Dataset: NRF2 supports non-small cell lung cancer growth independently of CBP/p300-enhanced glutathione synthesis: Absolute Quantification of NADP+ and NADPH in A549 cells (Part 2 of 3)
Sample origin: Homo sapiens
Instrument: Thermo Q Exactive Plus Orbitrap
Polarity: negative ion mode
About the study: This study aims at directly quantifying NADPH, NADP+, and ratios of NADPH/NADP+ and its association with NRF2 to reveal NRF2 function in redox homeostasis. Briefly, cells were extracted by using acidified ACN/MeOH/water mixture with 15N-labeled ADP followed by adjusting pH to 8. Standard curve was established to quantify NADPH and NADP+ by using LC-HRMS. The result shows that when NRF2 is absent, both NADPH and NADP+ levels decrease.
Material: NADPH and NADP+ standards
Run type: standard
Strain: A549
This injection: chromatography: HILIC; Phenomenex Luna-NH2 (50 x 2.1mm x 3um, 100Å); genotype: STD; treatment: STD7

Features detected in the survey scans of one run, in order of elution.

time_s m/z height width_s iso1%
41 241.108 4.8e4 2 -
41 204.983 4.8e4 7 -
41 177.056 4.6e4 4 -
41 233.082 4.2e4 3 -
41 255.088 4.1e4 2 -
41 147.046 4.0e4 4 -
41 209.082 4.0e4 2 -
41 156.991 1.3e6 5 6
41 256.996 2.0e5 14 -
41 179.035 1.9e5 3 -
41 133.992 1.8e5 2 -
41 165.020 1.7e5 3 -
41 171.103 1.6e5 2 -
41 129.056 1.2e5 7 -
41 193.014 1.2e5 3 -
41 302.999 1.1e5 14 -
41 195.030 1.0e5 3 -
41 193.050 1.0e5 2 -
41 208.065 9.9e4 13 -
41 219.030 8.5e4 2 -
41 187.061 7.5e4 2 -
41 149.061 7.3e4 2 -
41 191.035 7.3e4 5 -
41 213.077 7.2e4 2 -
41 396.983 6.9e4 4 -
41 167.035 6.6e4 4 -
41 210.008 6.6e4 6 -
41 264.946 6.5e4 4 -
41 285.994 6.1e4 10 -
41 407.281 6.1e4 6 -
41 173.046 6.1e4 3 -
41 158.912 6.0e4 69 -
41 267.124 5.9e4 2 -
41 227.093 5.9e4 4 -
41 155.034 5.8e4 3 -
41 478.986 5.8e4 4 -
41 195.066 5.6e4 3 -
41 153.020 5.4e4 3 -
41 185.046 5.2e4 3 -
41 160.912 4.8e4 18 -
41 518.965 4.8e4 3 -
41 181.014 4.4e4 2 -
41 259.061 4.3e4 3 -
41 512.330 4.0e4 6 -
41 187.098 3.8e4 3 -
41 231.030 3.7e4 2 -
41 137.011 3.7e4 6 -
41 574.968 3.7e4 3 -
41 257.046 3.6e4 2 -
41 181.051 3.6e4 3 -
41 344.999 3.5e4 5 -
41 162.020 3.4e4 2 -
41 419.281 3.3e4 12 -
42 456.996 1.1e6 4 13
42 132.982 1.1e6 13 -
42 360.977 9.4e5 3 10
42 203.991 3.9e5 6 20
42 359.015 2.6e5 4 22
42 378.985 2.6e5 3 -
42 314.980 2.2e5 3 -
42 332.982 2.2e5 4 -
42 442.980 1.8e5 4 -
42 126.905 1.7e5 14 -
42 496.988 1.7e5 7 -
42 199.988 1.5e5 7 -
42 135.046 1.4e5 3 -
42 219.999 1.3e5 7 23
42 160.019 9.0e4 3 -
42 192.959 9.0e4 7 -
42 636.975 6.5e4 3 -
42 533.985 6.5e4 3 -
42 472.969 6.4e4 2 -
42 205.051 6.0e4 3 -
42 346.961 5.9e4 3 -
42 103.040 5.7e4 10 -
42 169.977 5.6e4 3 -
42 151.040 5.4e4 4 -
42 158.064 5.1e4 33 -
42 554.972 4.7e4 3 -
42 205.014 4.4e4 3 -
42 179.071 4.1e4 3 -
42 568.949 3.9e4 4 -
42 131.072 3.8e4 5 -
42 88.041 3.4e4 4 -
42 87.009 3.3e4 5 -
42 189.019 2.7e4 3 -
42 538.999 3.5e5 10 16
42 414.985 1.7e5 6 -
42 90.972 1.2e5 6 -
42 66.010 9.3e4 3 -
42 63.993 8.0e4 13 -
42 128.036 7.7e4 7 -
42 231.019 6.1e4 7 -
42 143.072 5.7e4 8 -
42 248.080 5.6e4 11 -
42 460.988 5.6e4 3 -
42 578.991 5.0e4 5 -
42 169.051 4.8e4 2 -
42 110.958 4.5e4 2 -
42 171.067 4.4e4 3 -
